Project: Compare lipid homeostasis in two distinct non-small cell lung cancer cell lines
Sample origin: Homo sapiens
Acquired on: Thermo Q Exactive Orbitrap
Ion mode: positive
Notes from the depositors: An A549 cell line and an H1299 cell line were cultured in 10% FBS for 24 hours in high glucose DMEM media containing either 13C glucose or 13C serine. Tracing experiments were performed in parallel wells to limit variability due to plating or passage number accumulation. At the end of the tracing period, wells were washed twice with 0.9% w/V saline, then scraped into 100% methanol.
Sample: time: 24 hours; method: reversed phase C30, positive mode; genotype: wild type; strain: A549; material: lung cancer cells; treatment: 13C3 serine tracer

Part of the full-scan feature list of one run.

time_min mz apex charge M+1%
20.86 814.7142 2.4e5 - -
20.86 1339.2213 2.4e5 - -
20.86 680.4814 2.3e5 - -
20.86 689.6651 2.1e5 - -
20.86 786.7086 2.1e5 - -
20.86 920.8835 2.0e5 - -
20.86 1044.9569 2.0e5 - -
20.86 724.7299 1.9e5 - -
20.88 1962.5321 3.8e5 1 98
20.88 626.6354 2.6e5 - -
20.88 788.7227 1.9e5 - -
20.88 722.5275 1.9e5 - -
20.91 981.8999 7.7e5 1 84
20.91 837.6819 6.5e5 1 60
20.91 1665.4603 2.3e5 1 127
20.91 715.5993 2.1e5 - -
20.91 961.9276 2.1e5 - -
20.91 845.6818 2.0e5 - -
20.91 820.7204 1.8e5 - -
20.92 798.6886 1.8e5 - -
20.93 710.5184 2.6e5 - -
20.93 828.7221 2.1e5 - -
20.93 826.7119 2.1e5 - -
20.95 622.6325 3.5e5 - -
20.95 760.7200 2.8e5 - -
20.95 852.7279 2.3e5 - -
20.96 649.6321 9.0e5 - -
20.96 690.6269 5.6e5 1 37
20.98 636.6292 4.7e5 - -
20.98 620.6247 4.3e5 - -
20.98 619.6201 3.4e5 - -
20.98 869.6757 2.3e5 - -
20.98 609.5935 1.8e5 - -
20.99 867.6726 1.9e5 - -
21.01 618.6185 4.7e5 - -
21.05 447.3470 1.9e5 - -
21.05 881.6598 1.8e5 - -
21.06 1304.3841 7.8e5 1 122
21.06 1031.9430 7.7e5 - -
21.06 341.3048 5.7e5 - -
21.06 724.7296 2.9e5 - -
21.06 646.6338 2.6e5 - -
21.06 656.6180 2.6e5 - -
21.06 851.6210 2.5e5 - -
21.06 498.3999 2.3e5 - -
21.06 858.7314 2.2e5 - -
21.06 1015.9179 2.1e5 - -
21.06 577.4476 2.1e5 - -
21.06 757.6996 2.0e5 - -
21.06 782.6963 2.0e5 - -
21.06 673.5291 1.9e5 - -
21.06 490.3846 1.7e5 - -
21.06 815.7793 1.7e5 - -
21.08 663.5327 3.3e5 1 45
21.08 712.6444 2.9e5 - -
21.08 690.6402 2.3e5 - -
21.08 856.7245 2.1e5 - -
21.08 551.2407 1.8e5 - -
21.09 1667.4748 2.0e5 - -
21.09 483.2718 1.7e5 - -
21.12 518.4846 5.1e5 1 31
21.12 561.5356 3.4e5 1 39
21.13 740.6012 3.0e5 - -
21.13 421.2009 2.1e5 - -
21.15 676.6598 2.3e5 - -
21.15 677.6635 2.1e5 - -
21.16 678.6677 5.4e5 1 50
21.16 660.6565 3.3e5 - -
21.16 999.8708 2.3e5 - -
21.16 661.6607 2.3e5 - -
21.16 1064.8017 2.2e5 - -
21.16 396.4200 1.8e5 - -
21.16 718.6452 1.8e5 - -
21.18 770.7500 7.8e5 1 60
21.18 705.7225 2.3e5 - -
21.18 1017.8945 1.7e5 - -
21.19 897.6560 3.5e5 - -
21.19 608.6341 2.9e5 - -
21.19 1054.9856 2.8e5 1 83
21.19 648.6489 2.1e5 - -
21.19 946.7445 2.1e5 1 62
21.19 715.6353 2.1e5 - -
21.19 674.5053 2.0e5 - -
21.19 723.7087 2.0e5 - -
21.19 1023.9440 1.9e5 - -
21.21 1024.9442 2.2e5 1 85
21.22 561.5723 2.0e5 - -
21.22 847.6562 1.9e5 - -
21.24 842.7367 4.0e5 1 51
21.24 840.7294 2.1e5 - -
21.26 606.4684 2.3e5 - -
21.26 519.4055 1.8e5 2 63
21.28 1378.4035 6.9e5 - -
21.29 648.6279 8.3e5 - -
21.29 649.6321 7.9e5 - -
21.29 673.6299 7.5e5 - -
21.29 952.8899 5.1e5 1 54
21.29 846.6842 4.7e5 - -
21.29 695.6939 3.5e5 - -
21.29 924.8595 3.4e5 1 61
21.29 764.6786 3.1e5 - -
21.29 696.6924 2.8e5 - -
21.29 1101.8119 2.7e5 - -
21.29 832.6705 2.3e5 - -
21.29 266.2751 2.3e5 - -
21.29 845.6783 2.2e5 - -
21.29 400.2540 2.0e5 - -
21.29 860.6878 1.8e5 - -
21.31 712.7202 1.8e5 - -
21.35 739.5988 5.1e5 - -
21.35 726.6870 3.0e5 - -
21.35 773.6931 1.9e5 - -
21.35 427.2090 1.7e5 - -
21.36 786.4150 6.7e5 - -
21.36 802.3882 2.5e5 - -
21.36 616.4629 1.8e5 - -
21.39 1000.8741 2.1e5 - -
21.41 692.6553 3.1e5 1 59
21.41 272.2233 1.8e5 - -
21.41 895.8232 1.8e5 - -
21.42 646.6342 2.8e5 - -
21.44 760.7210 2.9e5 - -
21.44 1138.3221 2.5e5 - -
21.44 905.6978 2.2e5 - -
21.44 433.2778 2.1e5 - -
21.45 665.4612 2.3e5 - -
21.45 860.6881 2.0e5 - -
21.45 878.7445 1.9e5 - -
21.45 906.7762 1.9e5 - -
21.47 852.7289 5.4e5 1 51
21.47 461.1937 1.8e5 - -
21.48 1453.4236 8.0e5 1 118
21.48 880.7612 6.6e5 1 58
21.48 854.7446 5.7e5 1 50
21.48 1452.4220 5.1e5 - -
21.48 826.7143 3.9e5 1 47
21.48 1138.8226 2.2e5 2 136
21.48 756.7332 1.8e5 - -
21.49 652.6606 3.7e5 - -
21.49 577.4476 3.3e5 - -
21.49 653.6643 2.9e5 - -
21.49 784.7659 1.8e5 - -
21.54 898.8698 5.3e5 1 48
21.54 1222.1055 4.8e5 1 80
21.54 1057.9678 1.9e5 - -
21.55 853.8121 6.9e5 1 53
21.57 1175.8323 3.2e5 2 88
21.58 648.6541 6.3e5 - -
21.58 490.3848 2.7e5 - -
21.58 1174.8329 1.8e5 - -
21.61 692.6826 4.2e5 - -
21.61 962.7362 2.2e5 - -
21.61 371.1011 1.8e5 - -
21.62 690.6737 3.2e5 - -
21.62 1015.9213 2.3e5 - -
21.64 650.6646 9.0e5 1 23
21.64 762.7014 8.7e5 1 22
21.64 811.7040 6.3e5 - -
21.64 750.6895 5.0e5 - -
21.64 876.6833 4.5e5 - -
21.64 696.6499 4.1e5 - -
21.64 847.6547 3.3e5 - -
21.64 904.6933 3.3e5 - -
21.64 723.7092 3.1e5 - -
21.64 484.2700 3.0e5 - -
21.64 558.4212 2.9e5 - -
21.64 777.7199 2.9e5 - -
21.64 760.7204 2.8e5 - -
21.64 1009.9687 2.7e5 - -
21.64 1044.9541 2.5e5 - -
21.64 732.5463 2.5e5 - -
21.64 802.7025 2.4e5 - -
21.64 492.4046 2.4e5 - -
21.64 792.7385 2.4e5 - -
21.64 786.7081 2.4e5 1 74
21.64 608.5246 2.0e5 - -
21.64 941.8539 2.0e5 - -
21.64 789.7234 1.7e5 - -
21.64 706.6688 1.7e5 - -
21.65 758.6773 5.3e5 - -
21.65 640.5851 4.9e5 - -
21.65 450.2844 2.6e5 - -
21.65 647.5977 2.4e5 - -
21.65 872.7106 2.2e5 - -
21.65 662.6450 2.0e5 - -
21.65 390.0682 1.9e5 - -
21.65 551.2408 1.7e5 - -
21.67 609.5802 6.8e5 1 35
21.67 796.7117 2.4e5 - -
21.67 999.9235 2.3e5 - -
21.67 1313.1952 2.0e5 - -
21.68 1526.4384 3.0e5 1 141
21.71 1212.3399 1.9e5 2 151
21.77 788.7229 2.1e5 - -
21.77 770.7497 2.1e5 - -
21.78 798.7810 5.4e5 1 27
21.78 753.7225 2.2e5 - -
21.78 712.7200 1.8e5 - -
21.78 312.2531 1.8e5 - -
21.78 792.7383 1.8e5 - -
